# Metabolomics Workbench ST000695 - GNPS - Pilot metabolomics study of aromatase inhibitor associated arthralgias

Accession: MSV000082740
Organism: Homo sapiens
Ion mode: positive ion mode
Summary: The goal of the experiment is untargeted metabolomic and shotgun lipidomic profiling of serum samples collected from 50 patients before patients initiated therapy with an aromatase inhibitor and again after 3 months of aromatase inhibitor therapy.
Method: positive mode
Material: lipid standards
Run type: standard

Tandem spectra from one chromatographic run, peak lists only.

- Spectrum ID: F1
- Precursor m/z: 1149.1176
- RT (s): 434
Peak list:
264.268; 626,
516.515; 613,
534.524; 10000,
552.535; 7261,
597.592; 1825,
1104.052; 1377,
1104.089; 721,
1149.120; 1092

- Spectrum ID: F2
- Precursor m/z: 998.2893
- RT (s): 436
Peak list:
221.085; 209,
223.064; 309,
267.000; 359,
281.052; 1242,
297.083; 340,
299.062; 257,
341.019; 1339,
355.071; 4211,
359.029; 258,
371.102; 5166,
415.037; 285,
429.089; 3691,
445.121; 3345,
503.108; 1886,
519.138; 642,
725.163; 172,
947.214; 170,
963.250; 2700,
998.284; 10000

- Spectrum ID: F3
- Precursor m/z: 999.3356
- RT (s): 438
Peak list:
223.063; 690,
267.000; 853,
281.051; 2652,
282.053; 1047,
297.083; 679,
299.062; 529,
341.018; 2769,
342.018; 1477,
355.071; 9675,
356.071; 5613,
359.029; 555,
371.102; 10000,
372.102; 5891,
429.089; 6585,
430.090; 5125,
445.120; 5475,
446.121; 4675,
503.106; 2675,
504.108; 3021,
519.138; 838,
520.139; 1039,
964.251; 8374

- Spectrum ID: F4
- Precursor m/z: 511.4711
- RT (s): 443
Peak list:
57.072; 407,
59.062; 650,
71.089; 421,
79.069; 137,
85.104; 142,
99.117; 191,
111.048; 81,
113.133; 82,
129.053; 1201,
183.211; 416,
195.037; 483,
223.176; 230,
255.228; 246,
311.265; 1696,
317.168; 616,
329.263; 663,
390.972; 1368,
408.983; 389,
414.327; 313,
450.993; 735,
494.316; 770,
511.472; 10000

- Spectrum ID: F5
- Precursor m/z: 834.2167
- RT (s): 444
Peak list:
223.064; 368,
267.001; 291,
281.051; 617,
297.081; 244,
299.062; 149,
341.017; 663,
355.068; 3010,
359.028; 119,
371.101; 3032,
429.089; 1183,
445.120; 1487,
447.098; 177,
503.107; 104,
519.138; 97,
834.219; 10000

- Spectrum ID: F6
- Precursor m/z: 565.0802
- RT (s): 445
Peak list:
195.036; 2463,
310.997; 558,
329.007; 1282,
353.046; 364,
371.055; 10000,
565.079; 1226

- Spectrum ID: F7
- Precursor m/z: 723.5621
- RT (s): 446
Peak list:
579.533; 310,
580.538; 3057,
581.539; 2122,
582.544; 10000,
723.563; 8560

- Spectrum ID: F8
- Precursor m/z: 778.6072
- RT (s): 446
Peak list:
343.017; 183,
345.028; 188,
356.072; 234,
358.080; 223,
359.065; 219,
371.105; 284,
373.101; 317,
374.107; 179,
375.098; 228,
447.114; 302,
449.121; 174,
473.327; 156,
579.534; 5103,
720.549; 2573,
743.615; 195,
743.651; 155,
778.600; 10000

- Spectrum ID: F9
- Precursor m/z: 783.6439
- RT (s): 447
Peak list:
59.062; 524,
195.037; 252,
467.367; 58,
492.344; 156,
492.359; 89,
493.325; 119,
494.358; 179,
576.499; 257,
579.533; 338,
589.484; 162,
648.441; 136,
701.256; 142,
766.605; 74,
781.100; 75,
783.646; 10000

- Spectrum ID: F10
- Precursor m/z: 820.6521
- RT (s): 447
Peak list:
184.074; 1185,
762.600; 10000,
820.654; 1732

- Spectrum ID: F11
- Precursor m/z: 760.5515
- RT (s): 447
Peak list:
184.070; 252,
195.030; 1041,
281.048; 113,
341.016; 125,
355.078; 318,
372.070; 261,
445.202; 428,
492.341; 937,
579.501; 244,
579.530; 1400,
579.558; 894,
603.899; 498,
625.418; 634,
671.298; 350,
715.453; 361,
739.053; 367,
760.553; 10000

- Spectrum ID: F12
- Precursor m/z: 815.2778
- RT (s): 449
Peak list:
59.064; 1416,
342.910; 226,
426.994; 505,
427.013; 1683,
430.085; 507,
445.036; 215,
602.987; 450,
603.018; 2524,
603.043; 1000,
621.033; 5176,
726.498; 165,
784.576; 570,
785.585; 2854,
797.041; 2357,
797.070; 287,
815.274; 10000

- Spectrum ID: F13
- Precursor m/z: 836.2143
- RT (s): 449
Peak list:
223.062; 169,
267.004; 137,
281.050; 312,
283.049; 219,
297.083; 113,
299.076; 96,
301.067; 106,
341.013; 247,
343.017; 114,
355.071; 1181,
356.070; 506,
357.068; 983,
371.103; 1257,
372.103; 618,
373.101; 867,
429.088; 429,
430.088; 116,
431.087; 347,
445.118; 447,
446.116; 372,
447.113; 635,
836.217; 10000

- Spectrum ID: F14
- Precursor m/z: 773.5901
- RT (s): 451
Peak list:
184.073; 1605,
579.537; 374,
601.516; 928,
725.509; 1257,
762.600; 10000,
773.592; 2556

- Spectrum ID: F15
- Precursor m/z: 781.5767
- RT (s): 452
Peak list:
184.072; 147,
195.037; 92,
357.187; 76,
433.269; 96,
492.268; 129,
492.346; 1655,
493.336; 71,
511.318; 118,
579.540; 647,
587.394; 102,
646.447; 581,
654.274; 159,
721.447; 194,
721.475; 162,
736.601; 76,
741.479; 317,
746.627; 115,
762.573; 144,
762.611; 526,
764.553; 100,
764.641; 288,
781.576; 10000

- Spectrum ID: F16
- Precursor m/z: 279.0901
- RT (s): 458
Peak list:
98.976; 4558,
116.986; 250,
121.029; 181,
149.023; 3486,
158.997; 3096,
159.033; 1643,
171.035; 164,
173.051; 414,
177.006; 622,
177.043; 330,
201.046; 4272,
205.086; 296,
219.017; 369,
219.054; 1198,
219.090; 268,
279.093; 10000

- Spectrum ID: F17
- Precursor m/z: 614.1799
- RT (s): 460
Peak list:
221.083; 207,
222.090; 147,
223.081; 304,
266.996; 133,
268.995; 355,
271.001; 159,
281.051; 177,
282.051; 168,
283.045; 268,
284.054; 133,
355.069; 391,
356.072; 596,
357.069; 1674,
358.067; 876,
359.066; 1396,
402.986; 185,
404.976; 205,
418.031; 170,
419.034; 222,
563.337; 127,
597.146; 258,
614.180; 10000

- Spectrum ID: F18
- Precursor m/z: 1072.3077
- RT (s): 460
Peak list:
221.084; 296,
223.063; 274,
266.999; 325,
281.051; 1214,
297.082; 354,
299.062; 264,
341.018; 1170,
355.070; 4167,
359.028; 241,
371.101; 4902,
415.036; 327,
429.089; 3469,
445.120; 3894,
503.107; 1844,
519.138; 773,
577.125; 544,
799.180; 215,
815.211; 214,
1021.234; 318,
1037.270; 3611,
1068.858; 203,
1072.304; 10000

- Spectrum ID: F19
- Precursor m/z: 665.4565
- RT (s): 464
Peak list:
327.070; 123,
328.087; 137,
384.148; 154,
439.216; 180,
440.199; 482,
441.207; 446,
495.269; 264,
496.274; 1589,
497.274; 2292,
552.318; 172,
552.338; 778,
553.337; 2341,
608.386; 364,
608.409; 187,
609.399; 3218,
648.478; 135,
648.540; 399,
665.461; 10000

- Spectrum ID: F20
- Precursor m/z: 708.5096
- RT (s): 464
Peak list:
439.208; 393,
495.265; 1599,
551.330; 1821,
607.392; 3103,
663.453; 5942,
708.511; 10000

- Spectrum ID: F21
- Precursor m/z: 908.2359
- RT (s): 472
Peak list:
223.063; 161,
266.998; 132,
281.051; 480,
297.085; 190,
299.062; 139,
341.020; 491,
355.071; 1873,
371.102; 2085,
415.037; 69,
429.089; 942,
445.121; 1399,
503.106; 140,
519.143; 221,
521.113; 96,
785.127; 111,
801.169; 145,
908.240; 10000

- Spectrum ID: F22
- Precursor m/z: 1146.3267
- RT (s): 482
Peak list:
221.085; 263,
223.064; 170,
266.999; 229,
281.052; 903,
297.083; 271,
299.062; 191,
341.019; 870,
355.070; 3105,
359.029; 163,
371.102; 3647,
415.038; 225,
429.090; 3137,
445.121; 3130,
503.109; 1398,
519.140; 701,
577.126; 370,
651.142; 268,
889.232; 191,
1095.259; 347,
1111.292; 3584,
1142.641; 196,
1146.326; 10000

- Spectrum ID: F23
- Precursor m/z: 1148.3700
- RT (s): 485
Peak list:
281.052; 1508,
341.018; 1454,
342.019; 562,
355.070; 6187,
356.071; 2732,
357.069; 2400,
371.102; 6720,
372.103; 2939,
373.100; 2614,
429.089; 4795,
430.090; 2655,
431.088; 2675,
445.120; 4195,
446.121; 2287,
447.118; 2429,
503.108; 1434,
504.108; 937,
505.106; 1234,
519.137; 724,
521.137; 581,
1097.254; 822,
1113.288; 10000

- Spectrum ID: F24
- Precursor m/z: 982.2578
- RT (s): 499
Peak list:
223.064; 99,
267.000; 125,
281.051; 389,
297.083; 174,
299.062; 89,
341.019; 439,
355.071; 1597,
359.029; 64,
371.102; 1776,
415.038; 71,
429.088; 877,
445.121; 1234,
503.110; 175,
519.139; 238,
595.133; 55,
982.259; 10000

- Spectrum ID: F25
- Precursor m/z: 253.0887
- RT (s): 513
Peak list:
59.063; 4302,
116.968; 6763,
134.978; 588,
195.036; 10000,
253.089; 1129

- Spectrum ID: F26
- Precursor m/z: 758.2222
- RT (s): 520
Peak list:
147.065; 119,
149.045; 58,
207.032; 98,
221.085; 305,
267.000; 62,
281.051; 1398,
295.104; 89,
299.062; 235,
326.966; 121,
341.018; 673,
355.070; 531,
359.028; 90,
415.037; 522,
429.089; 871,
503.107; 1310,
741.195; 56,
755.786; 66,
758.222; 10000

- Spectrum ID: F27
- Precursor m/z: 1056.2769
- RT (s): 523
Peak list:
223.064; 70,
267.000; 87,
281.051; 262,
297.083; 103,
299.062; 60,
341.018; 301,
355.070; 1274,
359.028; 55,
371.102; 1664,
415.037; 57,
429.089; 742,
445.120; 1091,
503.107; 164,
519.139; 216,
1052.880; 57,
1056.277; 10000

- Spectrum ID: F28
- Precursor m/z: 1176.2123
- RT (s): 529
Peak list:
221.084; 231,
668.960; 212,
742.978; 345,
757.032; 248,
802.950; 320,
876.957; 938,
891.017; 638,
965.031; 3137,
1039.050; 299,
1053.101; 6816,
1069.132; 6426,
1127.114; 214,
1141.170; 663,
1141.261; 270,
1159.187; 1501,
1176.211; 10000

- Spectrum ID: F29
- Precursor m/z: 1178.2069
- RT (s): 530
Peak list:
804.944; 239,
878.951; 630,
893.009; 316,
952.980; 177,
965.029; 255,
966.026; 572,
967.032; 2330,
1041.055; 235,
1053.101; 261,
1054.102; 638,
1055.101; 5537,
1070.141; 493,
1071.136; 5889,
1129.129; 223,
1143.183; 549,
1161.181; 1592,
1178.213; 10000

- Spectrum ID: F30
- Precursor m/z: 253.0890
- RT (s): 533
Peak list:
59.063; 4258,
116.968; 6660,
134.979; 569,
195.036; 10000,
253.089; 1152

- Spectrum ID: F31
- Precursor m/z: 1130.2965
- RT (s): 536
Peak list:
266.998; 77,
281.051; 237,
297.083; 89,
341.018; 302,
355.070; 1201,
371.102; 1843,
415.037; 61,
429.089; 793,
445.120; 1290,
503.107; 209,
519.138; 263,
1126.665; 59,
1130.295; 10000

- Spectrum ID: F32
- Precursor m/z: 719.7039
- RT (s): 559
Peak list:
59.063; 1359,
60.065; 381,
62.062; 242,
184.071; 183,
195.038; 123,
281.283; 658,
360.352; 945,
361.356; 562,
362.363; 602,
640.627; 1000,
640.638; 400,
641.603; 134,
641.634; 1587,
641.902; 178,
642.634; 3896,
684.632; 276,
719.696; 10000

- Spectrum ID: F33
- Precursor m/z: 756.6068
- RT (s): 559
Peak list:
337.241; 1697,
355.252; 592,
397.295; 262,
696.586; 4163,
714.592; 209,
756.604; 10000

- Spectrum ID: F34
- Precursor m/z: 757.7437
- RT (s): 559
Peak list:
83.087; 166,
100.113; 2585,
337.240; 938,
338.248; 722,
355.252; 260,
356.255; 197,
397.299; 162,
417.312; 92,
696.590; 262,
697.591; 2903,
715.597; 116,
757.744; 10000

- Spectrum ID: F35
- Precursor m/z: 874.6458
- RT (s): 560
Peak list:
217.019; 4604,
680.620; 10000,
874.646; 9355

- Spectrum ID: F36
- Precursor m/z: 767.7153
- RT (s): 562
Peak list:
207.031; 760,
223.064; 2316,
266.999; 1144,
281.051; 3232,
282.050; 542,
297.082; 1915,
299.061; 486,
341.018; 1875,
342.019; 482,
355.069; 7603,
356.070; 2227,
371.100; 6172,
372.101; 1787,
429.086; 2360,
430.088; 1124,
445.119; 2476,
446.121; 724,
503.102; 693,
680.619; 412,
681.624; 412,
682.623; 6650,
767.725; 10000

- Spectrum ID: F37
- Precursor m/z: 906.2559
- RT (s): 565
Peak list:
207.032; 58,
221.084; 288,
281.052; 300,
295.104; 117,
299.061; 56,
341.018; 380,
355.070; 1179,
359.029; 62,
369.122; 63,
400.986; 57,
415.037; 107,
429.089; 1759,
503.106; 169,
577.125; 59,
651.143; 65,
889.230; 123,
903.346; 65,
906.259; 10000

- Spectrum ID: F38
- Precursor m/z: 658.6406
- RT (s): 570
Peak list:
101.059; 302,
311.046; 638,
329.048; 525,
360.357; 1630,
497.383; 646,
518.776; 377,
561.402; 343,
593.370; 983,
623.406; 620,
623.449; 310,
640.626; 10000,
641.430; 760,
641.462; 367,
641.483; 314,
658.648; 504

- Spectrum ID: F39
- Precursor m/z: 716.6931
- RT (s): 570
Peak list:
59.063; 1113,
356.973; 483,
385.014; 360,
445.216; 221,
602.800; 193,
609.266; 1262,
621.302; 196,
627.240; 66,
627.298; 460,
675.555; 136,
699.597; 347,
716.682; 10000

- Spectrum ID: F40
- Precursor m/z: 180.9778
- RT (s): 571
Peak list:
71.954; 374,
98.977; 10000,
103.956; 1796,
105.035; 376,
120.967; 1292,
131.966; 1265,
134.990; 511,
139.926; 1041,
139.972; 2864,
140.003; 3298,
149.981; 809,
163.074; 844,
163.973; 845,
164.138; 846

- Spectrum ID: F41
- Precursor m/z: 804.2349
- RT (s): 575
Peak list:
207.031; 673,
223.065; 2074,
266.999; 1312,
281.052; 3568,
285.012; 479,
297.083; 1949,
299.065; 707,
341.017; 2598,
355.071; 10000,
359.027; 370,
371.102; 7693,
415.039; 458,
429.088; 3967,
445.119; 3187,
499.682; 3432,
500.688; 3182,
501.691; 1436,
503.112; 1066,
519.142; 596,
611.878; 2023,
612.891; 1277,
804.238; 9504

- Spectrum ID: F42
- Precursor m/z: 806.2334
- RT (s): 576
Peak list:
223.064; 1466,
281.051; 2022,
282.051; 843,
283.045; 718,
297.082; 892,
341.019; 946,
355.070; 3742,
356.073; 2296,
357.071; 2078,
371.101; 3948,
372.104; 1926,
373.098; 1927,
429.088; 1416,
430.090; 919,
431.086; 1130,
445.121; 1588,
446.120; 755,
447.120; 959,
500.692; 919,
501.695; 5689,
613.891; 3333,
806.237; 10000

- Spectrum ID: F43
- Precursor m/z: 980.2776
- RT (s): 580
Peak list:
207.032; 58,
221.084; 292,
281.052; 596,
295.104; 129,
299.063; 125,
341.018; 318,
355.071; 768,
359.029; 57,
369.123; 91,
415.037; 194,
429.090; 1166,
503.108; 1033,
963.254; 195,
980.279; 10000

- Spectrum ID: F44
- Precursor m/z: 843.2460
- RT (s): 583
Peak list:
223.064; 1080,
266.999; 638,
281.052; 1941,
282.052; 750,
283.049; 591,
297.081; 881,
341.017; 1205,
342.017; 556,
343.018; 557,
355.071; 4387,
356.071; 2202,
357.069; 1781,
371.102; 3843,
372.104; 2089,
373.100; 1917,
429.089; 1528,
430.089; 834,
431.088; 925,
445.121; 1339,
446.122; 951,
447.119; 855,
843.249; 10000

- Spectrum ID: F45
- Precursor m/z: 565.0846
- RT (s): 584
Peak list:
195.035; 2423,
310.995; 448,
329.006; 1294,
371.055; 10000,
565.084; 1232

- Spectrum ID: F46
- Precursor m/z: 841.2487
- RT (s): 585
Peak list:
207.032; 320,
223.063; 1758,
266.999; 753,
281.051; 2859,
285.008; 290,
297.083; 1321,
299.058; 529,
341.018; 2213,
355.070; 8857,
371.101; 8330,
415.041; 444,
429.088; 3706,
445.120; 3474,
503.104; 968,
519.141; 549,
628.991; 557,
823.018; 421,
841.250; 10000

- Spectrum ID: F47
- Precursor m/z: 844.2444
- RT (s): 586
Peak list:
223.063; 1337,
281.053; 1914,
282.047; 906,
283.052; 1216,
299.072; 1091,
341.016; 1218,
343.012; 648,
355.069; 3469,
356.070; 2284,
357.068; 2949,
358.069; 1476,
371.098; 3027,
372.103; 2622,
373.100; 2793,
374.102; 1176,
429.085; 1260,
430.089; 1309,
431.084; 1250,
445.117; 1028,
446.121; 872,
447.115; 983,
844.242; 10000

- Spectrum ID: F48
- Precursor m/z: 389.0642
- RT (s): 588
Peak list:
116.968; 2378,
134.979; 384,
195.036; 10000,
371.055; 1838,
389.065; 747

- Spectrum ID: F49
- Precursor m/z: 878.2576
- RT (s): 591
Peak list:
207.033; 284,
223.063; 1074,
266.998; 625,
281.051; 2214,
297.083; 1185,
299.061; 421,
341.018; 1848,
355.070; 7842,
359.028; 317,
371.101; 7017,
415.039; 305,
429.088; 3284,
445.120; 3289,
503.107; 891,
519.138; 443,
878.255; 10000

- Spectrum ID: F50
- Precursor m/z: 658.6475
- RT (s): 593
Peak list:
101.061; 446,
303.302; 537,
311.037; 340,
311.049; 561,
321.318; 1141,
338.339; 1881,
338.352; 834,
360.354; 293,
367.349; 296,
384.323; 303,
385.344; 303,
440.387; 324,
523.476; 441,
593.372; 1222,
623.428; 988,
623.555; 578,
640.644; 293,
641.411; 293,
641.446; 1637,
641.478; 489,
641.514; 782,
658.648; 10000

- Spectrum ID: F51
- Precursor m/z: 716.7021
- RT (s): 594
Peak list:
59.063; 1062,
356.978; 232,
369.005; 135,
385.001; 276,
446.204; 606,
463.203; 50,
503.291; 158,
596.810; 172,
609.258; 708,
627.257; 176,
669.349; 530,
681.444; 245,
681.534; 183,
699.523; 558,
699.554; 186,
699.610; 186,
714.427; 313,
716.701; 10000

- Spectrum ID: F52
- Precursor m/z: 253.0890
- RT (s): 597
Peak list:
59.063; 4292,
116.968; 6831,
134.979; 521,
195.036; 10000,
253.092; 1143

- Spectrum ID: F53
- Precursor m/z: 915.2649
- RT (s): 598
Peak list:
207.031; 208,
221.084; 254,
223.064; 725,
266.999; 652,
281.051; 2118,
297.083; 834,
299.062; 413,
341.019; 1735,
355.071; 6807,
359.029; 326,
371.102; 6543,
415.037; 247,
429.089; 3289,
445.120; 3247,
503.109; 823,
519.139; 434,
915.268; 10000

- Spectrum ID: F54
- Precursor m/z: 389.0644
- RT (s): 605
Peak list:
116.968; 2462,
134.978; 363,
195.036; 10000,
371.055; 1748,
389.065; 698

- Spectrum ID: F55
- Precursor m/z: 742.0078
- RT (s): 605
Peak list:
496.431; 94,
524.474; 85,
576.849; 68,
577.853; 2144,
659.930; 1183,
706.685; 97,
742.004; 10000

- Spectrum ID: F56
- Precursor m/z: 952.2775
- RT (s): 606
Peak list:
207.031; 166,
221.084; 235,
223.063; 455,
266.999; 525,
281.051; 1467,
297.082; 560,
299.063; 286,
341.017; 1433,
355.070; 5298,
359.027; 296,
371.101; 5029,
415.035; 209,
429.088; 2482,
445.119; 2454,
503.104; 673,
519.137; 360,
952.275; 10000

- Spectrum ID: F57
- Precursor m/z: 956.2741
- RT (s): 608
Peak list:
281.051; 610,
282.052; 472,
283.050; 395,
341.018; 468,
355.071; 1498,
356.069; 1077,
357.068; 1395,
358.069; 630,
371.102; 1377,
372.101; 1080,
373.101; 1223,
374.102; 692,
375.096; 396,
429.090; 588,
430.091; 508,
431.089; 740,
432.089; 393,
445.121; 573,
446.120; 498,
447.118; 704,
448.122; 437,
956.272; 10000

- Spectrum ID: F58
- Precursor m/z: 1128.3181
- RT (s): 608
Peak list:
207.032; 61,
221.085; 386,
281.052; 475,
295.103; 230,
299.062; 94,
341.019; 234,
355.071; 1499,
369.122; 170,
415.037; 147,
429.089; 1699,
489.054; 56,
503.107; 631,
577.126; 208,
651.143; 120,
1095.257; 69,
1111.287; 569,
1124.686; 106,
1128.313; 10000

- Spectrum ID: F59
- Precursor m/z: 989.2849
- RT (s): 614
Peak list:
221.084; 197,
223.064; 411,
266.999; 503,
281.051; 1387,
297.083; 523,
299.062; 284,
341.018; 1394,
355.070; 5107,
359.029; 260,
371.102; 4785,
415.037; 214,
429.089; 2524,
445.120; 2615,
503.107; 705,
519.138; 390,
989.286; 10000

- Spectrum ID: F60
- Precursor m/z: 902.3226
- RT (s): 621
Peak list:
596.857; 405,
597.864; 5713,
598.867; 409,
612.885; 207,
613.892; 2949,
614.894; 195,
902.324; 10000
